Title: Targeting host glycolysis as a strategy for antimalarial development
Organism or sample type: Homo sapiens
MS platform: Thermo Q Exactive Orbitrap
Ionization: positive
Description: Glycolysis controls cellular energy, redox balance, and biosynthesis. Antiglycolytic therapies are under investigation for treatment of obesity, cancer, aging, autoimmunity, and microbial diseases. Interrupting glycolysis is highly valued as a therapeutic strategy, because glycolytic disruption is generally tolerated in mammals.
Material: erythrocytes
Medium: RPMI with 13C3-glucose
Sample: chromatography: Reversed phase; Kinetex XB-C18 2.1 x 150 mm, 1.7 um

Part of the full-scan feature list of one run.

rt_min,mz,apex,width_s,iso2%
1.15,235.057,1.6e6,3,-
1.15,84.912,1.5e6,6,-
1.15,528.755,1.4e6,3,-
1.15,664.730,1.3e6,3,-
1.15,251.031,1.3e6,3,-
1.15,287.162,1.2e6,10,-
1.15,255.136,1.2e6,6,-
1.15,458.770,1.0e6,3,-
1.15,610.718,8.5e5,3,-
1.15,374.808,7.2e5,3,-
1.15,197.101,7.0e5,5,-
1.15,86.909,5.5e5,6,-
1.15,216.015,4.9e5,4,-
1.15,219.083,4.4e5,5,-
1.15,126.921,4.3e5,3,-
1.15,233.078,4.2e5,12,-
1.15,166.951,4.1e5,4,-
1.15,231.988,3.8e5,3,-
1.15,227.116,3.3e5,3,-
1.15,246.181,3.3e5,3,-
1.15,284.137,3.2e5,3,-
1.15,153.100,3.1e5,7,-
1.15,387.006,3.0e5,3,-
1.16,315.017,9.6e7,3,17
1.16,299.044,7.2e7,3,9
1.16,383.005,1.6e7,3,-
1.16,398.979,1.3e7,3,-
1.16,450.992,7.9e6,3,-
1.16,466.966,7.4e6,3,-
1.16,367.031,7.4e6,3,-
1.16,534.954,4.0e6,2,-
1.16,435.018,3.0e6,3,-
1.16,550.928,2.9e6,2,-
1.16,518.980,2.8e6,2,-
1.16,618.915,2.6e6,2,-
1.16,602.941,2.3e6,2,-
1.16,357.249,2.2e6,3,-
1.16,686.902,2.2e6,2,-
1.16,702.876,1.7e6,2,-
1.16,670.928,1.6e6,2,-
1.16,586.967,1.5e6,2,-
1.16,265.112,1.2e6,4,-
1.16,503.006,1.1e6,2,-
1.16,208.973,9.7e5,3,-
1.16,192.999,6.3e5,3,-
1.16,220.106,3.4e5,3,-
1.16,245.078,3.2e5,8,-
1.17,277.061,5.5e8,3,9
1.17,261.088,2.2e8,3,4
1.17,104.107,2.5e7,3,-
1.17,515.160,2.3e7,2,14
1.17,175.119,1.7e7,4,-
1.17,283.070,1.2e7,3,5
1.17,575.098,9.4e6,3,-
1.17,591.072,8.2e6,3,-
1.17,537.142,6.4e6,3,-
1.17,296.066,5.6e6,3,-
1.17,559.124,4.9e6,3,-
1.17,553.116,4.2e6,3,-
1.17,179.128,3.8e6,3,-
1.17,222.988,3.0e6,3,-
1.17,521.168,2.5e6,2,-
1.17,207.014,2.5e6,3,-
1.17,593.070,2.4e6,2,-
1.17,775.241,2.1e6,2,-
1.17,577.095,2.0e6,2,-
1.17,797.223,1.9e6,2,-
1.17,281.056,1.6e6,3,-
1.17,813.196,1.5e6,2,-
1.17,759.267,1.2e6,2,-
1.17,483.069,1.1e6,2,-
1.17,200.068,1.0e6,3,-
1.17,69.265,1.0e6,3,-
1.17,171.017,8.2e5,3,-
1.17,198.124,8.1e5,3,-
1.17,191.040,7.9e5,3,-
1.17,244.018,6.7e5,3,-
1.17,224.987,5.0e5,3,-
1.17,369.249,4.6e5,3,-
1.17,158.092,4.2e5,3,-
1.17,290.024,2.8e5,3,-
1.18,239.106,6.4e8,3,4
1.18,477.204,1.1e8,3,8
1.18,147.076,6.3e7,3,-
1.18,130.050,4.2e7,3,-
1.18,162.112,3.1e7,3,-
1.18,385.175,2.0e7,3,-
1.18,499.186,1.6e7,3,-
1.18,120.066,7.3e6,3,-
1.18,185.032,7.2e6,3,-
1.18,737.285,6.8e6,3,-
1.18,169.058,6.0e6,3,-
1.18,715.303,6.0e6,2,-
1.18,133.061,4.8e6,5,-
1.18,106.050,4.1e6,4,-
1.18,176.103,3.9e6,3,-
1.18,240.104,3.8e6,3,-
1.18,159.076,3.4e6,3,-
1.18,258.110,3.2e6,3,-
1.18,753.259,2.6e6,2,-
1.18,371.159,2.5e6,2,-
1.18,280.092,2.1e6,3,-
1.18,407.157,2.1e6,3,-
1.18,76.040,1.8e6,3,-
1.18,101.071,1.4e6,3,-
1.18,185.128,1.3e6,3,-
1.18,151.048,9.3e5,3,-
1.18,155.043,7.4e5,3,-
1.18,184.073,5.9e5,3,-
1.18,152.032,5.0e5,3,-
1.19,118.087,1.8e8,3,1
1.19,206.063,7.1e7,3,-
1.19,203.052,6.4e7,3,-
1.19,156.042,5.6e7,3,-
1.19,222.037,3.5e7,3,-
1.19,219.026,3.0e7,3,7
1.19,140.068,2.9e7,3,-
1.19,129.066,1.5e7,3,-
1.19,90.056,1.1e7,3,-
1.19,74.061,6.5e6,3,-
1.19,114.067,4.3e6,3,-
1.19,224.035,2.5e6,2,-
1.19,160.097,2.4e6,3,-
1.19,242.642,2.3e6,3,-
1.19,149.023,1.8e6,3,-
1.19,230.114,1.7e6,3,-
1.19,113.108,1.5e6,3,-
1.19,279.047,1.2e6,3,-
1.19,114.055,5.4e5,5,-
1.20,132.077,3.9e8,3,-
1.20,116.071,7.0e7,3,-
1.20,146.118,1.8e7,3,-
1.20,170.033,7.4e6,3,-
1.20,70.066,4.6e6,3,-
1.20,133.074,4.2e6,3,-
1.20,138.055,4.2e6,2,-
1.20,154.059,2.3e6,3,-
1.20,244.079,2.2e6,2,-
1.20,136.048,1.6e6,3,-
1.20,249.156,1.6e6,3,-
1.20,104.071,1.5e6,4,-
1.20,422.106,1.2e6,3,-
1.20,191.103,4.6e5,4,-
1.21,79.022,2.7e9,2,-
1.21,204.123,3.1e7,3,-
1.21,160.133,1.6e7,3,-
1.21,144.102,1.4e7,3,-
1.21,182.058,9.0e6,2,-
1.21,192.159,8.0e6,4,-
1.21,134.027,3.6e6,2,-
1.21,268.052,3.0e6,2,-
1.21,370.175,2.8e6,3,-
1.21,260.053,2.3e6,3,-
1.21,214.141,2.0e6,4,-
1.21,186.112,1.8e6,3,-
1.21,184.090,1.4e6,3,-
1.21,174.149,1.1e6,3,-
1.21,188.128,1.1e6,4,-
1.21,172.133,9.8e5,2,-
1.21,175.108,7.6e5,3,-
1.21,176.128,5.1e5,3,-
1.22,132.102,2.2e8,2,-
1.22,81.018,1.7e8,4,-
1.22,86.097,6.5e7,2,-
1.22,123.056,3.4e7,2,-
1.22,116.977,3.4e7,3,8
1.22,182.081,2.6e7,2,-
1.22,179.017,1.9e7,4,11
1.22,366.179,1.8e7,3,-
1.22,241.155,1.6e7,2,-
1.22,230.096,1.3e7,2,-
1.22,72.082,1.3e7,2,-
1.22,366.012,1.2e7,3,-
1.22,136.076,1.1e7,2,-
1.22,102.999,1.1e7,5,-
1.22,714.643,9.4e6,3,-
1.22,779.518,8.1e6,2,-
1.22,229.155,8.0e6,3,-
1.22,439.213,7.4e6,4,-
1.22,857.370,5.9e6,2,-
1.22,165.055,5.7e6,2,-
1.22,375.224,5.5e6,2,-
1.22,857.470,5.3e6,3,-
1.22,210.116,5.1e6,2,-
1.22,857.571,5.1e6,2,-
1.22,218.139,5.0e6,2,-
1.22,102.007,4.9e6,4,-
1.22,714.476,4.8e6,2,-
1.22,133.032,4.7e6,2,-
1.22,779.792,4.7e6,2,-
1.22,857.269,4.4e6,2,-
1.22,779.336,3.8e6,2,-
1.22,249.243,3.5e6,2,-
1.22,153.139,2.8e6,2,-
1.22,142.030,2.8e6,2,-
1.22,857.169,2.6e6,2,-
1.22,262.128,2.6e6,2,-
1.22,468.195,2.4e6,2,-
1.22,249.494,2.4e6,3,-
1.22,186.106,2.3e6,2,-
